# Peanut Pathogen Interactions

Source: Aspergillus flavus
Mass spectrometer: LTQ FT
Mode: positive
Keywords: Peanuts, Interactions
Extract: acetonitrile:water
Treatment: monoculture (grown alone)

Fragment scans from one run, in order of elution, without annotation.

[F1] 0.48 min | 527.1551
347.2418 77
348.1454 9
365.1854 100
366.2073 12
407.1428 4
437.1319 5
467.1488 86
468.1960 16
509.1085 32
510.1229 8

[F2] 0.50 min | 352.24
192.9855 14
194.0034 21
210.1381 27
211.0329 11
228.1178 29
229.1037 17
278.1801 25
281.0720 20
282.1582 96
303.0422 15
304.2154 14
305.2059 67
306.1593 52
316.0474 12
319.1223 19
320.1383 18
323.1133 21
324.0913 17
333.1530 49
334.1185 100
335.2772 78
343.2426 14

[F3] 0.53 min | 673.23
347.0251 17
348.0533 20
349.0540 7
492.1472 4
493.1265 14
509.1348 34
510.1268 100
511.1381 34
557.2589 4
612.3303 5
613.2228 9
614.4997 4
626.5962 6
627.6886 4
628.3132 6
629.2426 6
636.2537 5
640.2806 9
641.2693 5
654.3098 42
655.2394 23
663.1482 7

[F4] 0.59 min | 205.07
129.9538 9
145.0795 4
145.9974 6
158.9492 10
161.0133 6
176.9431 9
186.9767 47
188.0576 100

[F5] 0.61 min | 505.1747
283.0857 24
307.9617 51
376.3273 14
391.2576 17
417.1113 14
431.3729 37
432.4092 42
443.3875 21
444.3368 15
445.1807 32
446.2675 15
447.3080 14
459.1811 11
461.2256 29
472.3576 17
473.3458 72
477.1299 12
486.4290 49
487.2714 100
488.2611 17
495.4147 15
496.5862 19

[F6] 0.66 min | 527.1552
347.1290 66
348.1198 10
365.2368 100
366.1078 13
407.1266 4
437.1240 5
467.1467 82
468.1217 17
509.1090 32
510.1226 9

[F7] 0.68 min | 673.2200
347.1245 18
348.0519 13
349.1447 7
492.2137 5
493.1053 12
509.1029 37
510.1610 100
511.1429 32
544.1073 6
612.3648 5
613.2338 11
627.3630 4
628.2723 6
629.3417 5
636.3717 4
637.4506 5
640.3998 13
641.5266 8
654.3438 45
655.2832 27
663.1553 5
664.0735 6

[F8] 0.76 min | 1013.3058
347.0797 4
509.1187 25
527.1768 18
629.1915 5
671.1949 42
672.1729 10
689.1824 55
690.2844 12
791.1886 7
833.2028 56
834.1876 16
851.2023 100
852.1946 29
893.1942 8
953.1952 98
954.1749 36
995.1855 11
996.2041 4

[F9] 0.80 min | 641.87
286.9626 16
399.3278 9
453.3031 10
461.0924 19
479.1580 20
513.3492 9
521.0254 24
561.2144 11
563.1582 9
569.2299 11
581.0958 39
585.1358 10
595.2736 16
596.3882 10
597.4102 23
605.2079 24
609.2106 43
610.1964 10
623.2084 100
624.3345 32
625.6396 10
631.9512 28

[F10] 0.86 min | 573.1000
381.0803 4
408.1313 26
409.0900 100
540.1769 4
554.1794 42
555.1483 19

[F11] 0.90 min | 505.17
281.1180 30
282.1221 18
283.1237 49
308.1403 56
364.9423 16
405.0669 14
416.9998 20
431.3835 13
432.3943 37
445.1849 41
459.2011 24
460.4301 22
461.3326 33
472.2800 36
473.3117 66
476.1472 14
477.2176 13
486.5015 56
487.2809 100
488.3603 14
489.4026 13
496.0424 15

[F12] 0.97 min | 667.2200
525.1276 9
547.1703 19
552.2723 10
560.3044 14
604.2641 9
605.2552 10
606.2783 13
607.1947 10
620.3842 10
621.5129 17
622.2868 16
623.2226 13
630.2892 17
634.3649 49
635.3712 38
637.2280 9
644.5192 11
648.2042 100
649.2628 67
650.2061 13
657.1029 13
657.9901 12

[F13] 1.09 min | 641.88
286.9937 20
399.2947 9
453.2810 10
461.1039 17
479.0656 14
495.1400 9
521.1116 16
526.3162 15
561.1803 10
580.9597 38
583.1914 11
595.2614 19
596.4973 11
597.2948 28
605.2382 17
609.2307 51
610.2667 10
611.0943 14
613.2632 12
623.2302 100
624.3000 36
631.9196 19

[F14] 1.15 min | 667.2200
543.7323 9
547.2910 19
551.1567 9
552.3025 10
590.3457 9
602.4587 9
605.3595 16
606.2805 12
607.3036 22
620.2960 13
621.4738 13
622.3461 28
623.4110 13
630.3604 20
631.4164 12
634.3209 50
635.2960 42
639.3200 10
648.2625 100
649.3107 62
657.0644 15
657.8037 14

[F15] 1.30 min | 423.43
122.9727 6
350.2407 29
391.2155 5
405.1636 12
406.3021 100

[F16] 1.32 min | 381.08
218.9866 14
249.0627 13
266.1428 22
283.1187 11
288.2036 10
298.2794 8
300.2172 9
318.2022 10
319.2170 7
321.1962 11
325.1250 8
334.2625 43
335.1647 36
337.1076 12
344.2253 10
345.1711 14
348.1798 19
349.1553 39
352.1833 19
362.1197 42
363.0772 100
364.0926 14

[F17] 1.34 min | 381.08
219.0648 15
250.1031 10
266.1394 39
267.1453 12
283.1119 15
288.1397 14
300.2533 13
307.1519 12
318.2332 10
321.1793 14
334.1638 52
335.1487 48
337.1521 18
344.0464 14
345.0424 19
348.1711 26
349.1600 52
352.1549 17
353.1764 10
362.3437 63
363.1255 100
364.1494 20

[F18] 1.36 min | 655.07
338.8950 28
428.0014 42
451.0542 17
468.8513 38
481.9141 13
505.9176 12
510.1757 8
511.0938 9
523.8846 64
541.9203 100
595.2000 6
596.2961 32
608.3035 6
609.3257 6
610.2994 8
618.1389 7
619.3522 7
622.3516 14
623.3051 9
636.2909 61
637.2402 34
645.0401 7

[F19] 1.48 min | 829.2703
486.2454 6
548.4128 8
645.3422 7
713.3713 7
766.6228 12
768.6677 11
769.3763 39
770.3417 9
779.5049 5
784.3840 10
785.2645 11
792.3198 8
793.3901 8
796.5807 10
797.4329 12
798.4076 6
800.2129 9
801.4700 8
806.8009 5
810.3079 100
811.3267 45
812.4449 11

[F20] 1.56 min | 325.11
166.1292 10
183.0233 11
225.0302 21
251.0909 11
252.1669 11
263.0997 12
265.2341 12
269.0656 10
278.1190 20
279.1180 57
281.0972 27
286.9988 18
292.0989 10
293.0892 46
295.0569 13
296.0615 11
297.1273 32
306.3375 59
307.1422 100
308.1188 15
310.1175 26
315.9078 10

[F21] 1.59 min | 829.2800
648.0974 7
713.1213 5
727.6017 8
738.5266 5
747.1456 6
766.7018 9
767.8740 7
769.2698 42
770.2671 7
782.2922 5
783.5798 6
784.4169 13
785.4125 10
792.2610 7
793.2190 6
796.5591 12
797.3337 7
798.2153 8
810.2942 100
811.2983 45
812.3873 9
819.7111 5

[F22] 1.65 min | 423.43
122.9680 5
284.2888 4
350.2280 29
365.0753 5
387.2059 4
391.1998 5
405.1691 12
406.2934 100

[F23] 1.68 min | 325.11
183.0364 13
212.0051 10
225.1703 20
242.2989 10
251.0259 14
252.0780 13
263.0965 10
265.0566 14
269.1131 13
278.1544 20
279.1768 55
281.1342 32
287.2317 15
289.0110 13
293.2039 48
295.1100 15
296.2588 19
297.0872 37
306.3464 60
307.1251 100
308.1437 21
310.0677 36

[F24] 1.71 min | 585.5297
303.2402 62
320.9814 20
362.9648 8
405.1093 11
423.2328 18
439.3737 13
457.1626 8
477.0900 13
522.8640 12
525.0300 77
527.2019 32
528.3069 10
541.2760 11
549.0421 33
552.3361 16
553.1877 24
557.3105 19
566.5502 31
567.2486 100
568.1847 32
570.1193 13
576.0827 13

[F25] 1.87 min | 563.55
281.0874 10
375.1475 14
393.1482 7
431.2455 6
457.1790 5
489.3248 7
490.2350 19
491.2780 7
501.2664 8
503.2316 23
504.2299 100
505.2295 15
518.3025 5
519.2975 12
530.5060 7
531.3555 12
535.2461 6
544.6334 7
545.2521 81
546.2046 14
548.9972 5
553.8684 9

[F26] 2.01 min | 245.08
85.9907 23
115.0184 6
128.9868 7
140.1544 7
147.0739 10
161.1022 12
163.0345 10
168.8772 7
171.0866 11
185.0634 15
187.1189 14
189.1711 10
199.1167 22
201.1421 19
203.1749 7
209.0450 15
213.0454 72
217.0566 26
227.0725 100
228.1490 26
230.9251 7
235.9509 12

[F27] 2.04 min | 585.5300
303.1501 93
321.0457 18
423.0214 33
453.0443 16
457.3063 13
508.9329 12
511.2014 12
525.0477 88
527.2002 60
539.1169 23
541.3676 21
549.0380 14
549.8535 11
552.5754 22
553.3007 20
555.2780 11
557.2877 33
566.4625 16
567.2266 100
568.3285 20
575.4999 14
576.2272 11

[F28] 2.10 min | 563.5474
281.1266 10
375.2785 13
393.3217 6
445.2141 7
473.3609 7
485.3210 10
489.4247 10
490.2291 23
491.2894 11
501.4347 8
503.4826 35
504.2768 93
505.2978 12
517.2626 9
519.1261 11
530.4598 8
531.2771 12
535.2714 8
545.1987 100
546.2246 18
548.2023 6
553.8074 6

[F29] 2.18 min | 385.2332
131.0302 8
149.0038 10
171.0035 6
215.0885 12
243.0354 18
261.1166 33
273.0586 25
287.0757 100
295.1647 5
324.3526 5
325.0214 8
329.2689 6
339.1901 13
341.2013 7
349.0488 15
353.0573 17
353.6706 14
367.0952 45
368.2169 8
371.1749 19
376.0576 19
376.7681 28

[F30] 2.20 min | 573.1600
233.0629 25
381.2584 13
408.0736 33
409.0597 91
410.1826 14
451.1977 28
453.2828 22
457.3545 9
501.3947 6
526.3473 7
527.1375 8
528.1664 15
529.2458 7
536.2314 10
537.0363 7
540.2496 19
541.3290 13
543.6196 8
544.3610 29
554.2047 100
555.2047 49
563.4556 12

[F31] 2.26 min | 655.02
338.9187 29
427.9231 62
450.9419 23
469.0086 36
482.0797 10
505.7992 12
510.1812 9
511.0186 11
523.8693 75
525.2059 9
541.8862 100
543.0137 8
582.2363 12
595.1394 8
596.2583 45
597.2727 7
609.5200 8
610.3231 10
622.2740 16
636.3152 77
637.3033 37
645.1254 11

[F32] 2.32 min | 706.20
425.2658 9
451.0621 9
509.1139 17
525.0878 11
526.1462 10
543.1093 33
563.1935 26
585.3865 12
586.3588 14
599.1348 8
600.2109 7
645.1195 28
646.1885 24
661.2682 16
669.3760 10
673.3832 35
674.3672 14
675.5188 8
677.2774 7
687.2180 100
688.2081 48
696.2976 10

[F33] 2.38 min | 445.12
340.9692 13
353.0313 5
353.8239 6
426.2049 7
427.1574 12
428.9495 100

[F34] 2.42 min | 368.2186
180.8795 21
194.0244 15
202.9602 28
203.9732 17
204.9712 52
210.1064 22
225.1009 46
226.0509 15
277.0629 14
307.0317 68
308.0699 19
321.2052 81
322.1843 25
323.3251 17
324.0834 16
331.1569 16
335.0869 41
336.1229 15
339.0193 15
349.0904 83
350.1216 100
351.0818 14

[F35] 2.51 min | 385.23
131.0046 8
148.9695 8
170.9573 10
194.1314 7
215.1381 6
243.0359 18
253.0193 5
261.1094 33
272.9177 22
287.1497 100
309.2230 5
325.2257 5
329.0067 7
339.0999 14
341.1854 8
349.1930 11
353.0869 20
353.7095 10
356.9985 5
367.1395 48
371.1381 16
376.4224 40

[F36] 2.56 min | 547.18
412.1498 13
413.2181 9
426.2664 9
431.2670 12
449.2785 11
473.3878 13
474.5488 11
484.4080 12
487.2845 46
488.2498 10
500.4366 10
502.2887 17
503.2871 12
511.2255 12
514.2253 32
515.3024 14
518.5006 18
519.2155 100
528.3080 79
529.1873 64
530.2999 10
537.3062 13

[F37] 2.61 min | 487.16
304.2627 35
305.2271 26
341.1975 15
367.2625 18
387.0916 12
399.1110 13
406.9150 21
407.9886 13
426.2738 13
427.2772 14
428.3169 16
440.2680 15
441.1549 16
442.2958 24
454.3323 33
455.2729 46
456.1252 17
458.3500 17
459.2065 13
468.2105 57
469.1748 100
470.3206 21

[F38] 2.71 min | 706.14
381.1442 7
509.1728 20
525.0740 18
543.1290 26
544.2404 7
558.6932 6
563.1213 29
564.2075 6
585.3141 15
586.3052 9
599.3077 7
645.1256 32
646.1497 23
659.2476 6
660.4350 9
661.4141 8
669.2921 7
673.3505 27
674.2874 9
687.2170 100
688.2338 36
696.9418 7

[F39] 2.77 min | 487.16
304.2233 21
324.2545 9
367.1534 15
371.0682 12
373.1089 9
399.1094 12
407.1166 15
415.0793 8
426.2100 13
427.1754 10
440.2131 12
441.5412 17
442.2682 15
443.1639 16
451.2238 13
454.3140 34
455.2303 10
456.3442 11
459.1781 13
468.2645 100
469.1736 56
470.2839 9

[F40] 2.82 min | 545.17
207.9708 17
341.1371 7
348.1267 5
429.2419 6
439.3092 7
457.2415 11
482.6655 5
483.9001 8
485.1892 100
486.3909 5
498.2240 7
499.2025 6
500.2751 11
501.3274 6
509.3876 5
512.2325 10
513.4058 15
517.4673 5
526.2026 58
527.2054 32
528.3917 5
535.3909 8

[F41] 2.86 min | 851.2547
347.0786 9
365.1177 5
509.1335 50
510.1199 10
527.1793 44
528.2637 8
629.1860 6
671.1752 79
672.1664 20
689.1591 100
690.1891 26
731.1840 6
791.1689 99
792.1655 29
793.2301 5
833.1960 15
834.2142 5

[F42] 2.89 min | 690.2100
347.1318 16
365.1609 17
467.1984 4
509.1825 100
510.1763 26
527.1974 83
528.1900 23
569.1544 5
629.1923 77
630.1320 28
671.1534 16
672.1359 7

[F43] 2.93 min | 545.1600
347.0759 11
348.1362 15
380.7479 9
381.9971 12
383.0671 14
413.1515 10
415.0831 10
424.7719 14
472.4261 13
484.3929 19
485.2440 45
486.3002 22
498.2696 23
499.2358 13
500.3654 17
501.4099 19
512.2502 25
513.3879 15
517.2025 18
526.2109 100
527.1788 99
528.0109 12

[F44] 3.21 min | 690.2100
347.1273 17
365.1467 19
467.1546 4
509.1602 100
510.1833 26
527.1708 79
528.1434 23
569.1703 5
629.1622 77
630.1504 27
671.1414 17
672.1512 7

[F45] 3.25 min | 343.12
180.9723 5
213.1083 6
241.0268 5
269.0703 6
271.2195 4
272.1317 4
283.2090 6
296.2288 12
297.1536 14
298.1219 5
299.0377 9
307.2794 5
310.1197 4
311.1398 7
313.0425 5
315.1336 11
324.1396 16
325.1120 39
326.2765 17
327.0122 100
328.0847 11
333.6581 5

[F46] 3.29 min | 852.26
347.0952 9
365.1142 5
509.1389 50
510.1381 10
527.1538 45
528.1938 7
629.2036 5
671.1780 80
672.1710 20
689.1816 100
690.1870 26
731.1616 6
791.1810 96
792.1613 31
833.1801 14
834.1449 6

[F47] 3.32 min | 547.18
303.1833 12
319.1570 12
384.2507 11
412.3135 14
432.3809 10
473.2763 9
476.2241 11
487.2886 71
488.4128 15
500.5441 11
501.2378 13
502.2983 10
503.2700 15
511.3015 20
514.3367 22
515.4462 25
519.3022 100
520.3683 9
528.2432 55
529.2187 76
530.2437 17
537.6022 13

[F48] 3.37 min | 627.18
415.2451 16
438.3000 20
464.1311 13
475.1487 11
511.2667 15
512.1828 60
530.0726 11
537.0228 14
567.2341 13
569.2898 40
580.1284 12
581.3818 16
582.2917 15
583.2332 20
590.5399 11
594.2987 40
595.3031 13
608.1997 100
609.1688 61
610.1171 14
617.1656 14
617.8386 11

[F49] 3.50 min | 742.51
613.3085 18
622.2043 14
627.3286 26
637.4243 15
654.5119 17
668.4147 19
669.5645 12
680.0803 12
682.1755 45
683.2834 48
697.6063 12
698.4778 37
706.2610 28
707.3464 11
709.4259 12
710.4128 34
712.3995 16
720.3871 16
723.5305 34
724.2815 100
725.2516 41
734.0833 17

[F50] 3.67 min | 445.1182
340.9412 12
353.2531 25
354.2324 4
398.2488 4
399.2031 4
426.2430 12
427.1663 17
428.9292 100
435.3330 6

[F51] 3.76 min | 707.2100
525.3026 12
527.1606 12
545.1311 20
548.2537 12
571.5016 11
576.5200 12
586.7270 26
587.4695 41
591.2963 18
600.0342 11
621.1221 11
647.2668 42
660.3708 10
661.1588 22
662.2925 21
663.2346 13
674.4768 52
675.4775 21
684.4947 14
688.2344 82
689.2116 100
697.3381 21

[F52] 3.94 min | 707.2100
544.2416 12
559.3129 11
564.2136 19
570.0084 16
571.3779 18
586.6147 17
587.3835 57
591.3820 14
592.3439 12
645.3475 13
646.2191 12
647.1716 39
649.6129 11
660.3158 13
661.3319 15
662.2427 26
663.3768 22
674.4264 60
675.4213 32
688.2971 100
689.2192 92
698.2200 10

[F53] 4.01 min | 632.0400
316.8962 6
358.9910 5
405.9554 12
410.8192 5
423.9638 6
465.9799 6
484.0103 6
489.0587 7
501.9564 100
519.9274 57
571.4802 5
585.1271 4
586.2778 8
587.2538 6
595.7890 18
599.1200 9
613.2163 30
614.1848 17
621.9405 6

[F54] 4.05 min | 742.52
527.3046 10
528.2306 14
539.3502 10
596.3789 11
627.3086 19
637.2027 10
678.4150 11
680.2957 13
682.0201 27
683.3452 32
696.3285 9
697.9739 9
706.4486 18
707.3287 16
710.1588 32
712.3937 9
714.1001 10
723.6598 12
724.3187 100
725.3234 42
729.8429 23
733.4879 17

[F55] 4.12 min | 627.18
415.2310 12
437.0651 10
438.1933 10
464.2805 18
511.1881 20
512.2468 63
513.2336 13
514.1475 14
529.2985 20
530.2936 22
554.2463 15
569.3605 34
582.2571 20
583.2991 17
590.3726 14
594.2255 41
595.1879 19
608.2819 100
609.2585 60
610.1830 12
614.4261 10
617.4697 23

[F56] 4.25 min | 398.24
210.0045 18
236.0368 6
251.1608 8
266.1081 8
268.0319 6
279.0060 6
282.0643 12
309.1980 8
313.0468 5
315.2138 8
338.1893 6
352.1218 27
354.1077 13
362.0775 11
365.2988 10
366.2664 27
370.1436 6
380.0849 100
381.0774 16
382.1490 10
383.2585 25
389.2886 10

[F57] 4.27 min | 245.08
86.0806 19
115.0089 7
115.9968 8
132.0184 7
161.1083 10
169.0794 7
170.9892 14
175.0920 11
181.0502 12
183.0686 9
184.9772 21
186.9818 7
189.1320 10
198.9941 33
201.0347 14
208.9725 15
213.0017 72
217.0135 20
227.0605 100
228.1107 25
230.8904 7
235.7740 17

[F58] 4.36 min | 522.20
183.9573 26
185.0024 5
381.1234 10
393.1977 5
433.3229 5
450.5269 5
451.2201 4
461.1939 11
463.2864 11
475.2480 5
477.1602 5
478.4131 10
485.3539 4
486.1934 5
489.3115 25
490.1894 11
503.5316 46
504.3384 100
505.3676 8
506.8084 4
512.5342 12
513.3979 6

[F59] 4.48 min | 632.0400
316.8479 6
358.8244 7
406.0009 13
410.8719 6
423.9135 5
427.0321 4
428.0251 5
466.0624 5
484.1332 5
488.9092 9
501.9551 100
519.8378 49
586.2490 9
595.3140 7
595.9705 12
599.1866 9
613.1670 22
614.0969 14

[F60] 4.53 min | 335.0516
172.9835 4
194.0764 6
206.0630 6
220.1389 5
275.1459 5
289.1235 8
290.1018 6
291.0436 5
303.1172 8
304.1023 5
305.3245 5
306.0200 63
307.0244 100
308.0518 31
317.1231 24
318.1199 30
319.3929 6
320.0213 62
321.0942 22
326.2921 6

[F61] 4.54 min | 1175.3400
509.2317 11
527.2094 4
671.1702 23
689.1901 18
791.2504 5
833.1790 35
851.2373 46
953.2064 8
995.2379 42
1013.2117 90
1055.2227 10
1115.2122 100
1157.2390 8

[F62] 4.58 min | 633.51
389.0938 22
471.1665 19
502.3338 21
503.0548 53
513.4227 26
520.1830 17
521.0214 35
573.3032 17
586.3217 100
587.3094 26
588.3347 16
589.1416 31
596.0758 21
597.0429 25
600.3961 22
601.2733 31
603.2702 21
604.4596 21
614.2720 83
615.2556 90
616.3652 26
624.0117 23

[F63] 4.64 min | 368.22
181.0654 11
194.0636 12
203.0280 26
204.0045 14
204.9677 51
210.1089 11
225.0635 35
226.0874 11
244.1743 9
277.0913 11
305.1585 10
307.0834 62
308.1109 13
321.2897 55
322.2472 20
324.0775 16
331.1202 12
335.2150 24
336.1885 13
349.1468 72
350.1234 100
351.1183 14
